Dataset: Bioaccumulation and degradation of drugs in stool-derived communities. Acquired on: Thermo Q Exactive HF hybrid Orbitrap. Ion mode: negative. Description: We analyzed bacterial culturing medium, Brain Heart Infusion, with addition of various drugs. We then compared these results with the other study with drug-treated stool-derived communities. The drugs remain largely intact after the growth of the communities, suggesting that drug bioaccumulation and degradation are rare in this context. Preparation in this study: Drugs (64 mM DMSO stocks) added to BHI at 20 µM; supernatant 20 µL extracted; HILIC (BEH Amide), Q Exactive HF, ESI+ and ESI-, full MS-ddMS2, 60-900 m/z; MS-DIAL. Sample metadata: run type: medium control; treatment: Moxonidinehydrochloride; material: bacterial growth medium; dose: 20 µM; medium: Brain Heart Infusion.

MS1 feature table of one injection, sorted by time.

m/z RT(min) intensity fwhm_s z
257.947 1.07 5.8e5 8 -
274.120 1.07 5.2e5 7 -
152.035 1.07 4.3e5 7 -
341.088 1.07 4.2e5 6 -
345.094 1.07 3.9e5 6 -
227.067 1.07 3.2e5 5 -
185.006 1.07 2.9e5 6 -
255.026 1.07 2.9e5 5 -
337.030 1.07 2.3e5 6 -
89.007 1.07 1.0e6 6 -
273.073 1.07 5.5e5 5 -
299.016 1.07 2.1e5 8 -
343.151 1.08 1.1e6 8 -
154.980 1.08 3.2e5 16 -
331.023 1.08 2.0e5 3 -
466.231 1.08 1.5e5 3 -
399.189 1.09 1.0e6 4 -
501.200 1.09 6.1e5 3 1
397.033 1.09 3.5e5 5 -
113.007 1.09 2.7e5 3 -
128.996 1.09 2.6e5 8 -
71.013 1.09 1.6e5 4 -
425.241 1.09 1.1e6 9 1
470.172 1.09 4.5e5 4 -
365.097 1.09 3.7e5 5 -
240.017 1.09 2.3e5 4 -
535.187 1.09 2.2e5 3 -
580.299 1.09 1.7e5 3 -
226.085 1.10 4.6e5 5 -
272.162 1.10 1.8e5 6 -
165.066 1.11 3.9e5 5 -
473.166 1.11 2.9e5 3 -
293.076 1.11 2.6e5 5 -
153.066 1.11 2.3e5 3 -
261.080 1.11 1.4e5 6 -
181.098 1.12 6.3e5 5 -
325.013 1.12 3.4e5 6 -
162.839 1.12 1.9e5 5 -
160.841 1.12 1.7e5 4 -
104.024 1.12 1.3e5 2 -
244.076 1.12 1.4e6 7 -
148.062 1.12 7.5e5 7 -
212.104 1.12 5.8e5 8 -
100.040 1.12 3.5e5 8 -
261.065 1.12 2.1e5 3 -
315.120 1.12 1.9e5 4 -
507.153 1.12 1.6e5 2 -
439.257 1.12 1.3e5 15 -
138.055 1.12 1.3e5 16 -
504.160 1.12 1.3e5 4 -
139.003 1.12 1.2e5 2 -
519.159 1.13 6.3e5 4 1
295.053 1.13 2.1e5 5 -
280.053 1.13 1.3e5 4 -
202.108 1.14 7.3e5 9 -
329.191 1.14 4.2e5 14 -
472.188 1.14 1.7e5 4 -
458.215 1.14 1.6e5 8 -
290.082 1.14 1.3e5 3 -
487.187 1.14 1.2e6 4 1
147.029 1.14 1.1e6 8 -
238.049 1.14 2.1e5 7 -
245.079 1.14 1.6e5 5 -
226.108 1.14 1.4e5 4 -
399.049 1.14 1.3e5 4 -
475.181 1.14 1.3e5 5 -
455.215 1.15 1.0e6 5 1
101.024 1.15 6.7e5 8 -
89.009 1.15 4.0e5 2 -
179.038 1.15 3.2e5 12 -
320.099 1.15 3.0e5 8 -
509.169 1.15 1.7e5 5 -
317.135 1.15 1.4e5 5 -
126.055 1.15 1.4e5 15 -
161.026 1.15 1.4e5 8 -
401.204 1.15 1.4e5 5 -
263.081 1.16 2.5e5 6 -
228.100 1.16 1.9e5 6 -
367.112 1.16 1.5e5 6 -
196.072 1.17 1.8e5 6 -
568.299 1.17 1.8e5 16 -
167.082 1.17 1.6e5 6 -
477.197 1.17 1.3e5 5 -
229.108 1.17 2.5e5 5 -
143.034 1.17 1.7e5 7 -
279.018 1.17 1.3e5 8 -
174.077 1.18 1.2e6 5 1
168.066 1.18 1.1e6 7 1
327.029 1.18 2.8e5 9 -
316.065 1.18 2.6e5 6 -
325.141 1.18 1.5e5 10 -
440.168 1.18 1.3e5 3 -
500.216 1.18 1.2e5 4 -
248.078 1.19 2.0e5 5 -
186.077 1.19 2.0e5 8 -
201.051 1.19 2.0e5 6 -
169.061 1.19 1.8e5 6 -
350.148 1.19 1.6e5 5 -
210.088 1.19 1.5e5 4 -
261.091 1.19 1.5e5 6 -
117.043 1.19 4.9e5 3 -
226.978 1.19 2.4e5 8 -
269.114 1.19 2.1e5 28 -
273.146 1.19 2.0e5 10 -
372.214 1.19 1.5e5 6 -
230.067 1.20 4.2e5 9 -
182.093 1.20 3.3e5 7 -
187.061 1.20 1.3e5 13 -
211.072 1.21 1.2e6 6 -
227.168 1.21 2.5e5 5 -
378.161 1.21 1.8e5 15 -
376.165 1.22 4.9e5 17 -
203.997 1.22 4.5e5 8 -
157.011 1.22 1.8e5 7 -
213.124 1.22 6.9e5 11 -
175.061 1.22 6.4e5 9 -
403.184 1.22 2.0e5 15 -
326.111 1.23 1.9e5 6 -
296.125 1.23 1.9e5 7 -
185.056 1.23 1.3e5 8 -
204.041 1.24 9.8e5 6 1
80.916 1.24 8.1e5 2 -
78.918 1.24 7.1e5 2 -
258.092 1.24 3.6e5 7 -
164.035 1.24 1.8e5 7 -
223.072 1.24 1.5e5 8 -
199.072 1.24 1.3e5 8 -
185.022 1.24 1.3e5 11 -
314.115 1.24 1.3e5 5 -
231.044 1.24 1.3e5 6 -
149.045 1.24 4.8e5 6 -
113.024 1.24 3.1e5 13 -
335.092 1.24 2.7e5 10 -
239.024 1.24 1.3e5 4 -
389.147 1.24 1.3e5 5 -
88.039 1.25 9.8e5 2 -
310.097 1.25 2.7e5 8 -
131.034 1.25 2.7e5 8 -
206.013 1.25 2.1e5 11 -
239.077 1.25 1.7e5 5 -
160.051 1.25 1.5e5 4 -
299.115 1.26 1.2e6 10 -
195.051 1.26 2.9e5 4 -
197.093 1.26 2.5e5 15 -
454.181 1.26 1.9e5 11 -
227.038 1.26 1.8e5 4 -
356.044 1.26 1.9e5 5 -
320.125 1.27 5.6e5 9 1
345.121 1.27 4.7e5 10 1
401.916 1.27 2.1e5 6 -
403.914 1.28 1.7e5 5 -
227.169 1.29 2.2e5 9 -
502.231 1.29 1.7e5 10 1
527.227 1.29 1.7e5 10 -
341.191 1.29 4.4e5 14 -
435.189 1.29 3.6e5 7 1
373.173 1.29 2.9e5 4 -
259.055 1.29 2.0e5 3 -
300.119 1.29 2.0e5 9 -
333.083 1.29 1.6e5 8 -
280.104 1.29 1.5e5 7 -
183.113 1.30 5.5e5 13 1
226.120 1.30 4.6e5 9 -
321.071 1.30 1.7e5 7 -
354.046 1.30 1.6e5 6 -
115.920 1.31 1.1e6 31 -
226.986 1.31 2.8e5 4 -
307.030 1.31 2.6e5 8 -
261.109 1.31 1.7e5 4 -
405.178 1.31 1.6e5 5 -
229.976 1.31 1.6e5 6 -
116.920 1.31 1.4e5 24 -
257.114 1.31 6.1e5 16 -
287.004 1.31 6.1e5 7 1
314.172 1.31 5.6e5 21 -
224.988 1.31 2.8e5 4 -
311.044 1.31 2.2e5 7 -
309.046 1.31 1.9e5 8 -
338.136 1.31 1.6e5 6 -
215.067 1.31 1.4e5 13 -
227.117 1.31 1.4e5 8 -
131.047 1.31 1.3e5 6 -
471.246 1.31 1.3e5 8 -
270.073 1.31 1.3e5 8 -
144.923 1.32 6.4e5 30 -
358.162 1.32 3.0e5 6 -
362.111 1.32 1.5e5 9 -
89.027 1.32 1.3e5 5 -
182.988 1.32 1.2e5 5 -
379.041 1.33 4.9e5 7 1
182.045 1.33 4.8e5 10 -
380.146 1.33 3.5e5 5 -
309.028 1.33 2.6e5 9 -
145.050 1.33 2.2e5 16 -
275.981 1.33 1.7e5 5 -
450.188 1.33 1.6e5 5 -
163.006 1.33 1.5e5 6 -
394.099 1.33 3.9e5 7 -
206.789 1.33 2.9e5 10 -
198.038 1.33 1.9e5 5 -
444.181 1.33 1.9e5 11 -
140.985 1.33 1.9e5 28 -
430.174 1.33 1.2e5 6 -
251.023 1.34 2.1e5 12 -
335.110 1.34 1.9e5 5 -
208.786 1.34 1.6e5 6 -
452.086 1.34 1.4e5 6 -
454.084 1.34 1.3e5 7 -
257.024 1.34 1.3e5 6 -
100.933 1.35 9.7e5 19 -
204.051 1.35 4.6e5 8 -
341.136 1.35 2.2e5 4 -
241.758 1.35 1.4e5 6 -
294.689 1.36 5.4e5 5 -
396.096 1.36 3.8e5 8 -
252.737 1.36 3.2e5 6 -
248.741 1.36 2.2e5 5 -
298.685 1.36 1.8e5 4 -
182.824 1.36 1.6e5 8 -
329.657 1.36 1.6e5 5 -
301.769 1.36 1.5e5 6 3
228.972 1.36 1.4e5 9 -
224.763 1.36 1.3e5 8 -
250.057 1.36 4.6e5 8 -
295.030 1.36 2.4e5 7 -
292.691 1.36 1.9e5 5 -
212.977 1.36 1.5e5 5 -
373.607 1.36 1.5e5 4 -
377.603 1.36 1.3e5 3 -
287.013 1.36 1.3e5 9 -
171.041 1.37 6.4e5 5 -
296.687 1.37 4.9e5 6 -
250.739 1.37 4.6e5 6 -
329.014 1.37 4.1e5 7 -
204.791 1.37 2.4e5 7 -
71.013 1.37 2.2e5 13 -
287.705 1.37 2.1e5 5 -
375.605 1.37 2.1e5 3 -
361.162 1.37 2.0e5 8 -
331.655 1.37 1.9e5 4 -
222.765 1.37 1.8e5 9 -
287.994 1.37 1.6e5 8 -
341.016 1.37 1.2e5 6 -
268.019 1.37 1.2e5 6 -
283.978 1.38 6.0e5 5 -
331.012 1.38 4.1e5 6 -
285.708 1.38 1.8e5 5 -
283.996 1.38 1.6e5 4 -
339.056 1.38 1.3e5 8 -
285.976 1.38 5.8e5 5 -
241.002 1.38 4.9e5 4 -
239.004 1.38 4.8e5 4 -
297.028 1.38 2.5e5 6 -
214.974 1.38 1.5e5 5 -
270.017 1.38 1.4e5 5 -
88.040 1.39 1.1e6 3 -
199.108 1.39 3.1e5 11 -
202.018 1.39 2.8e5 9 -
307.012 1.39 2.6e5 4 -
507.165 1.39 1.7e5 8 -
229.083 1.39 1.5e5 6 -
190.017 1.39 1.2e5 14 -
243.099 1.40 1.2e6 9 1
305.014 1.40 2.9e5 3 -
226.085 1.40 2.3e5 5 -
432.163 1.40 2.2e5 7 -
505.167 1.40 1.6e5 5 -
474.246 1.40 1.6e5 6 -
343.013 1.40 1.6e5 6 -
337.004 1.40 1.4e5 3 -
190.050 1.40 1.2e5 16 -
487.184 1.41 3.5e5 5 1
325.013 1.41 2.8e5 7 -
489.200 1.41 2.6e5 6 -
383.146 1.41 2.5e5 8 -
227.166 1.41 2.5e5 4 -
289.012 1.41 1.7e5 13 -
356.147 1.41 1.7e5 5 -
421.173 1.41 1.5e5 4 -
87.008 1.41 1.1e6 3 -
451.184 1.41 1.1e6 4 1
453.200 1.41 6.8e5 5 1
382.162 1.41 5.9e5 5 1
293.136 1.41 5.2e5 5 -
477.199 1.41 4.3e5 9 1
385.173 1.41 3.8e5 4 -
387.189 1.41 3.7e5 5 -
406.162 1.41 2.9e5 5 -
338.110 1.41 2.7e5 7 -
165.066 1.41 2.3e5 6 -
293.076 1.41 1.9e5 5 -
138.019 1.41 1.7e5 21 -
219.077 1.42 7.6e5 9 -
475.183 1.42 4.6e5 5 1
114.019 1.42 3.7e5 9 -
240.028 1.42 2.7e5 10 -
181.098 1.42 2.5e5 5 -
273.071 1.42 2.0e5 7 -
395.146 1.42 1.6e5 6 -
133.482 1.42 1.3e5 7 -
438.200 1.42 1.3e5 8 -
177.040 1.43 5.0e5 14 -
267.109 1.43 3.8e5 8 -
167.001 1.43 3.0e5 8 -
313.141 1.43 2.8e5 6 -
436.184 1.43 2.6e5 6 -
142.050 1.43 2.6e5 13 -
430.147 1.43 2.3e5 5 -
384.178 1.43 2.3e5 5 -
226.995 1.43 2.0e5 27 -
511.183 1.43 1.9e5 5 -
275.095 1.43 1.6e5 10 -
227.043 1.43 1.4e5 6 -
427.184 1.43 1.4e5 4 -
409.173 1.43 1.3e5 6 -
132.619 1.43 1.2e5 10 -
316.151 1.43 2.5e5 5 -
303.083 1.43 2.0e5 8 -
198.077 1.43 1.7e5 14 -
359.146 1.44 2.9e5 6 -
285.065 1.44 2.8e5 9 -
215.973 1.44 2.4e5 13 -
361.126 1.44 1.7e5 6 -
196.061 1.44 1.5e5 9 -
391.136 1.44 1.4e5 6 -
301.997 1.44 1.4e5 7 -
418.162 1.44 1.2e5 7 -
133.044 1.45 4.6e5 9 -
270.099 1.45 3.6e5 5 -
426.244 1.45 2.6e5 7 -
367.162 1.45 2.5e5 7 -
257.078 1.45 2.3e5 7 -
270.059 1.45 1.3e5 7 -
321.018 1.45 1.3e5 36 -
262.039 1.45 2.9e5 8 -
290.125 1.45 2.7e5 5 -
96.008 1.45 2.5e5 6 -
159.046 1.46 5.8e5 14 -
232.975 1.46 2.2e5 13 -
182.057 1.46 1.8e5 6 -
336.130 1.46 1.7e5 7 -
201.038 1.46 1.3e5 13 -
128.035 1.47 1.2e6 17 -
314.115 1.47 1.1e6 6 1
133.079 1.47 1.0e6 3 -
156.041 1.47 6.8e5 6 -
133.045 1.47 5.3e5 6 -
247.044 1.47 3.1e5 12 -
332.021 1.47 2.3e5 10 -
199.061 1.47 2.3e5 17 -
157.061 1.47 1.9e5 7 -
126.066 1.47 1.8e5 5 -
158.050 1.47 1.7e5 13 -
156.060 1.47 1.7e5 2 -
151.051 1.47 1.2e5 6 -
193.036 1.47 1.2e5 5 -
222.974 1.47 4.5e5 12 -
201.088 1.47 4.4e5 8 -
162.048 1.47 2.0e5 9 -
99.044 1.47 1.3e5 13 -
388.188 1.48 2.5e5 8 -
408.145 1.48 1.7e5 3 -
274.130 1.48 1.5e5 5 -
306.120 1.48 1.3e5 13 -
411.225 1.49 6.6e5 8 -
246.065 1.49 2.6e5 6 -
213.088 1.49 2.0e5 9 -
203.082 1.49 1.7e5 8 -
410.160 1.49 1.7e5 5 -
325.184 1.49 1.5e5 8 -
339.123 1.49 1.4e5 5 -
162.838 1.49 1.4e5 4 -
125.046 1.50 9.3e5 7 -
246.088 1.50 4.5e5 6 -
298.105 1.50 1.8e5 5 -
133.020 1.50 7.8e5 7 -
369.130 1.50 1.8e5 4 -
259.094 1.50 1.7e5 10 -
311.169 1.50 1.5e5 10 -
275.079 1.50 1.4e5 6 -
125.035 1.50 1.3e5 6 -
218.026 1.51 2.1e5 7 -
183.041 1.51 1.6e5 5 -
248.033 1.52 4.7e5 5 -
346.115 1.52 4.3e5 4 1
152.035 1.52 2.9e5 5 -
133.024 1.52 2.9e5 5 -
333.083 1.52 2.2e5 8 -
250.030 1.52 1.9e5 4 -
232.939 1.52 1.7e5 11 -
296.042 1.52 1.5e5 6 -
263.071 1.53 1.0e6 16 1
182.996 1.53 5.2e5 10 -
326.049 1.53 4.5e5 4 -
258.062 1.53 4.3e5 4 -
133.056 1.53 2.7e5 8 -
300.073 1.53 2.5e5 4 -
153.066 1.53 1.5e5 6 -
275.052 1.53 1.4e5 3 -
137.035 1.53 1.2e5 11 -
